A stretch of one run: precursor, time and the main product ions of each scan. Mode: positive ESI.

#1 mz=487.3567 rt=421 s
282.163, 279 | 298.869, 264 | 302.181, 242 | 306.943, 191 | 339.209, 279 | 353.046, 198 | 354.075, 191 | 357.130, 235 | 374.935, 242 | 379.205, 353 | 452.191, 301 | 487.354, 999

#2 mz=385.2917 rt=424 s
92.119, 58 | 105.140, 72 | 108.885, 106 | 213.139, 122 | 241.981, 133 | 249.182, 77 | 251.162, 80 | 301.869, 16 | 324.321, 88 | 347.277, 88 | 347.870, 69 | 360.259, 130 | 382.292, 74 | 383.223, 88 | 385.291, 999

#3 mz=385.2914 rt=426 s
152.923, 80 | 187.931, 43 | 191.181, 56 | 192.245, 68 | 222.165, 40 | 254.974, 86 | 262.937, 36 | 324.343, 56 | 325.328, 60 | 330.942, 47 | 345.214, 34 | 350.787, 60 | 350.962, 57 | 361.359, 77 | 363.807, 64 | 383.098, 44 | 383.391, 41 | 385.291, 999

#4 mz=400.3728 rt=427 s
102.929, 280 | 153.976, 159 | 281.244, 185 | 287.156, 255 | 311.298, 471 | 312.297, 64 | 313.293, 299 | 314.217, 70 | 379.825, 185 | 400.378, 999

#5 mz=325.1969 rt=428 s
131.107, 87 | 188.775, 89 | 208.946, 87 | 233.179, 105 | 236.942, 112 | 240.290, 87 | 269.124, 207 | 279.993, 161 | 282.888, 87 | 282.955, 153 | 285.276, 107 | 287.287, 115 | 293.119, 97 | 299.264, 133 | 309.381, 89 | 322.967, 87 | 323.185, 87 | 325.199, 999

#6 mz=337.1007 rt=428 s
123.895, 123 | 182.907, 120 | 213.150, 204 | 241.229, 211 | 297.178, 102 | 335.196, 204 | 337.104, 999

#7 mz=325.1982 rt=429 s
82.953, 57 | 96.877, 75 | 123.121, 89 | 144.084, 50 | 178.112, 107 | 206.208, 75 | 208.843, 65 | 230.144, 94 | 267.263, 114 | 270.131, 97 | 283.160, 114 | 285.283, 75 | 303.258, 107 | 310.068, 85 | 316.327, 72 | 321.827, 27 | 325.197, 999

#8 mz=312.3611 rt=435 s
105.032, 178 | 149.055, 170 | 158.965, 135 | 161.096, 79 | 194.767, 83 | 195.190, 79 | 225.177, 83 | 243.941, 198 | 271.254, 163 | 288.682, 163 | 302.880, 67 | 310.205, 190 | 312.361, 999

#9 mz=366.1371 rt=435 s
104.889, 163 | 106.061, 185 | 201.974, 136 | 243.087, 219 | 263.873, 136 | 279.171, 197 | 298.177, 136 | 299.185, 125 | 299.274, 129 | 304.267, 166 | 309.168, 159 | 324.335, 174 | 330.103, 185 | 350.954, 159 | 363.242, 223 | 363.318, 136 | 364.286, 178 | 366.140, 999

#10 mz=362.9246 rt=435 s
90.977, 217 | 158.960, 210 | 210.148, 171 | 216.236, 355 | 224.956, 427 | 226.946, 999 | 227.224, 164 | 243.041, 171 | 294.709, 237 | 297.164, 223 | 300.215, 256 | 301.890, 243 | 321.203, 197 | 341.051, 237 | 349.695, 204 | 360.359, 217 | 361.220, 276 | 361.367, 217

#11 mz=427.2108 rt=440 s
143.938, 317 | 226.963, 246 | 235.880, 246 | 294.941, 349 | 311.288, 270 | 313.163, 230 | 332.199, 325 | 336.322, 246 | 354.344, 262 | 365.148, 365 | 425.209, 222 | 425.285, 428 | 427.205, 999

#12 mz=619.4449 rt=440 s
163.072, 643 | 173.935, 508 | 217.082, 660 | 287.763, 457 | 305.181, 592 | 307.225, 559 | 337.089, 525 | 338.109, 525 | 351.212, 745 | 435.149, 626 | 436.891, 474 | 486.872, 728 | 579.137, 559 | 594.357, 999 | 616.348, 779 | 616.897, 863 | 617.117, 914 | 617.445, 559

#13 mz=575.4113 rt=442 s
109.099, 412 | 175.941, 403 | 254.914, 377 | 263.127, 272 | 273.168, 237 | 285.172, 359 | 291.159, 298 | 375.050, 272 | 382.281, 359 | 397.124, 324 | 448.225, 263 | 495.363, 324 | 514.382, 280 | 527.085, 263 | 539.125, 324 | 573.260, 245 | 573.389, 359 | 575.414, 999

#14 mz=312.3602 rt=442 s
149.059, 999 | 153.093, 634 | 174.208, 587 | 201.855, 745 | 229.209, 412 | 241.192, 507 | 255.181, 761 | 271.257, 856 | 273.152, 444 | 273.178, 634 | 274.307, 444 | 275.205, 650 | 276.233, 507 | 285.179, 809 | 297.291, 571 | 304.263, 381 | 310.348, 555

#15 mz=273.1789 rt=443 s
95.083, 393 | 109.097, 229 | 131.109, 352 | 212.204, 229 | 230.226, 131 | 271.312, 164 | 273.176, 999

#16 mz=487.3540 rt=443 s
75.015, 139 | 146.066, 247 | 149.074, 111 | 189.136, 147 | 275.069, 131 | 381.884, 115 | 408.118, 143 | 464.676, 68 | 472.159, 84 | 487.361, 999

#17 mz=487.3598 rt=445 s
179.070, 235 | 216.918, 122 | 230.126, 138 | 260.159, 134 | 263.734, 61 | 353.045, 179 | 394.060, 24 | 418.872, 134 | 421.225, 61 | 448.073, 138 | 449.039, 171 | 462.538, 69 | 485.115, 146 | 487.360, 999

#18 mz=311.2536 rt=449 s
110.888, 19 | 113.076, 113 | 168.192, 82 | 184.882, 117 | 254.101, 139 | 286.128, 95 | 309.123, 123 | 309.165, 164 | 311.256, 999

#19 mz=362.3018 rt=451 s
105.036, 288 | 158.965, 295 | 175.202, 43 | 207.123, 359 | 226.955, 359 | 230.939, 201 | 247.138, 266 | 287.041, 259 | 294.938, 216 | 298.232, 288 | 301.361, 251 | 360.258, 388 | 362.305, 999

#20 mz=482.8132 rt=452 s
131.072, 761 | 135.049, 555 | 160.969, 777 | 209.957, 317 | 358.222, 587 | 361.166, 555 | 412.048, 95 | 437.212, 619 | 471.346, 634 | 479.832, 650 | 480.298, 761 | 481.281, 428 | 482.807, 999

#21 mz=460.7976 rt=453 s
155.936, 460 | 226.955, 389 | 261.100, 362 | 306.194, 380 | 311.124, 318 | 339.326, 548 | 340.326, 327 | 341.379, 318 | 343.744, 221 | 349.265, 345 | 351.193, 504 | 359.085, 256 | 362.745, 133 | 363.325, 177 | 458.187, 301 | 458.416, 221 | 458.762, 424 | 460.796, 999

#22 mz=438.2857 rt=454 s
137.972, 96 | 235.135, 124 | 292.091, 109 | 293.174, 136 | 299.188, 99 | 301.195, 90 | 315.174, 121 | 323.261, 112 | 324.109, 155 | 324.263, 93 | 339.106, 105 | 381.332, 186 | 421.185, 124 | 427.300, 149 | 427.795, 99 | 435.179, 161 | 436.297, 99 | 438.286, 999

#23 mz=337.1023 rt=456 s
180.786, 106 | 199.068, 88 | 224.052, 72 | 260.971, 42 | 276.047, 96 | 293.177, 66 | 296.804, 109 | 299.202, 120 | 312.188, 90 | 329.199, 77 | 333.216, 69 | 335.192, 146 | 337.104, 999

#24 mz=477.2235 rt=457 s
155.966, 189 | 279.065, 184 | 279.827, 243 | 299.192, 167 | 341.798, 130 | 343.220, 167 | 365.145, 243 | 367.159, 113 | 373.187, 173 | 387.083, 162 | 389.169, 119 | 424.434, 248 | 427.861, 130 | 471.878, 124 | 472.726, 113 | 475.323, 400 | 475.565, 194 | 477.225, 999

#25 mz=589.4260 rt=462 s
172.149, 61 | 272.054, 35 | 320.874, 41 | 351.223, 74 | 365.137, 48 | 422.513, 40 | 439.136, 86 | 460.759, 49 | 483.365, 41 | 527.245, 31 | 531.816, 81 | 541.545, 54 | 545.424, 58 | 546.982, 77 | 586.490, 66 | 587.425, 38 | 587.462, 53 | 589.427, 999

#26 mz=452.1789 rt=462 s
190.022, 294 | 276.319, 257 | 308.196, 301 | 319.133, 287 | 364.380, 242 | 369.286, 228 | 370.262, 250 | 384.194, 999 | 385.191, 279 | 385.283, 360 | 390.689, 103 | 393.290, 73 | 402.199, 279 | 449.161, 228 | 449.203, 242 | 450.377, 301

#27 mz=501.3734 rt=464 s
85.967, 43 | 193.843, 50 | 226.952, 109 | 239.242, 45 | 283.262, 76 | 295.947, 53 | 312.949, 45 | 325.189, 47 | 357.085, 55 | 387.188, 62 | 437.162, 63 | 437.224, 57 | 439.103, 59 | 460.127, 49 | 464.265, 46 | 484.789, 59 | 497.674, 62 | 501.376, 999

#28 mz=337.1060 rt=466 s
184.888, 160 | 203.107, 123 | 211.054, 201 | 247.241, 135 | 263.850, 156 | 296.958, 233 | 302.066, 151 | 309.752, 160 | 313.991, 217 | 335.188, 127 | 335.256, 135 | 337.109, 999

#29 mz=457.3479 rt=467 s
149.952, 97 | 220.273, 66 | 417.878, 105 | 451.353, 45 | 454.767, 50 | 455.192, 105 | 457.347, 999

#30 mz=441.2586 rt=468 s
203.010, 39 | 226.945, 89 | 227.810, 62 | 236.161, 89 | 299.756, 66 | 313.212, 72 | 315.987, 50 | 316.829, 97 | 317.248, 50 | 338.849, 58 | 422.930, 27 | 423.319, 66 | 436.520, 33 | 439.152, 72 | 439.328, 50 | 441.257, 999

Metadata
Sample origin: Homo sapiens
Mass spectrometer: maXis
Method: electrospray ionization (positive), C18 reverse phase, maXis Impact
Clinical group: healthy
Material: skin swab
Extract: ethanol-water (1:1)
Project: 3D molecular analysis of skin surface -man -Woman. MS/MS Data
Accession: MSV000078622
